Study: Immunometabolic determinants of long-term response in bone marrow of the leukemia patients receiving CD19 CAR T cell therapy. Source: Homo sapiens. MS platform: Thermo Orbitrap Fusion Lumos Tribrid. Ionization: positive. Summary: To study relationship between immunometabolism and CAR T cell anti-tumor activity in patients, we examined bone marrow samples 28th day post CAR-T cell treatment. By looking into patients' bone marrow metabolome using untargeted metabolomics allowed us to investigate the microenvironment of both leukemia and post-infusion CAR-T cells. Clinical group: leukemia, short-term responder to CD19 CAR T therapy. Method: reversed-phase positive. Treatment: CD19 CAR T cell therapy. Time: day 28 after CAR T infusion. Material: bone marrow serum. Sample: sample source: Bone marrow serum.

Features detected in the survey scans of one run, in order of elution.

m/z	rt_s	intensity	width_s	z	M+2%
498.3457	530	7.5e5	52	-	-
472.3031	530	2.2e6	2	-	-
506.2408	530	1.2e6	2	-	-
339.2682	530	1.1e6	2	-	-
370.2951	530	9.9e5	3	-	-
467.3477	530	8.9e5	2	-	-
462.3322	530	7.6e5	3	-	-
537.3796	530	5.8e5	6	2	-
323.1468	530	5.6e5	98	-	-
172.1696	531	1.9e6	2	-	-
445.1775	531	2.2e6	3	1	-
480.2128	531	1.5e6	2	-	-
178.2876	531	7.8e5	7	-	-
467.1592	531	7.8e5	3	-	-
100.5099	534	3.2e6	3	-	-
352.2248	534	7.8e5	3	1	-
178.2901	535	1.2e6	4	-	-
149.0233	535	2.2e6	3	-	-
226.1228	535	2.1e6	3	1	-
177.0547	535	1.2e6	3	-	-
472.3033	537	3.3e6	2	1	-
506.2410	537	2.3e6	2	-	-
412.3214	537	2.3e6	2	-	-
339.2683	537	1.8e6	2	-	-
507.2410	537	1.5e6	2	-	-
508.2380	537	1.1e6	2	-	-
372.3108	537	3.2e6	2	-	-
544.4057	537	8.8e5	8	1	-
163.0389	537	7.8e5	2	-	-
588.4321	537	7.6e5	7	-	-
516.2989	538	7.1e5	4	1	-
209.1536	538	4.4e6	4	1	-
462.2678	538	1.8e6	4	1	-
480.2780	538	8.4e5	4	1	-
533.3257	538	7.1e5	4	1	-
597.2710	538	7.1e5	3	-	-
498.2885	538	6.7e5	5	1	-
100.5099	539	3.6e6	5	-	-
500.3794	540	1.1e6	6	-	-
456.3532	540	1.1e6	7	1	-
141.9833	541	2.1e6	24	-	-
269.1383	541	1.1e6	3	-	-
367.0825	542	1.0e6	2	-	-
419.3020	542	6.8e5	2	-	-
153.0546	542	6.4e5	3	-	-
255.1954	542	1.2e6	3	-	-
412.3271	542	7.8e5	6	-	-
311.1855	543	2.7e6	3	-	-
460.2037	543	2.6e6	3	1	-
463.2326	543	2.1e6	3	1	-
526.2644	543	1.2e6	3	-	-
237.1851	543	1.1e6	4	-	-
398.3265	543	3.3e6	3	1	-
331.0023	543	2.3e6	3	-	-
251.0001	543	1.0e6	3	-	-
252.9972	543	6.1e5	3	-	-
480.3449	544	2.6e6	19	1	-
171.1380	544	1.1e6	3	-	-
343.2094	544	8.0e5	4	-	-
362.2174	544	1.9e6	10	1	-
178.2892	544	1.4e6	2	-	-
357.2788	544	8.3e5	2	-	-
390.2488	544	8.0e5	7	-	-
338.2539	544	7.3e5	2	-	-
778.5509	544	5.7e5	7	1	-
172.1696	545	2.2e6	2	-	-
382.2800	545	1.1e6	2	-	-
367.1728	545	6.7e5	20	-	-
378.2404	546	1.5e6	3	-	-
480.2126	546	6.5e5	2	-	-
112.0178	546	3.8e6	5	-	-
330.3367	546	1.0e6	2	-	-
734.5260	547	9.2e5	7	1	-
140.9857	548	2.4e6	18	-	-
690.4998	548	1.1e6	9	1	-
178.2869	548	6.9e5	2	-	-
194.1176	549	3.9e6	4	-	-
115.9640	550	2.3e6	35	-	-
427.1668	550	6.6e5	3	-	-
112.0179	550	5.0e6	7	-	-
285.0945	550	1.7e6	3	1	-
548.3712	550	1.3e6	14	-	-
429.1826	551	7.7e5	3	-	-
378.2123	551	2.7e6	3	1	-
602.4476	551	1.6e6	8	1	-
646.4737	551	1.5e6	7	-	-
406.2437	551	1.1e6	3	1	-
493.3533	551	8.8e5	7	2	-
540.3661	552	1.9e6	3	1	-
178.2873	552	9.1e5	6	-	-
558.4212	553	1.8e6	7	-	-
449.3272	553	7.6e5	10	-	-
471.3401	553	7.3e5	9	2	-
235.1330	553	5.8e5	5	-	-
119.0855	554	4.2e6	3	1	-
453.1676	554	1.7e6	3	1	-
281.1384	554	1.4e6	3	-	-
135.0804	554	1.4e6	3	-	-
250.1187	555	2.2e6	3	-	-
140.9857	555	2.7e6	7	1	-
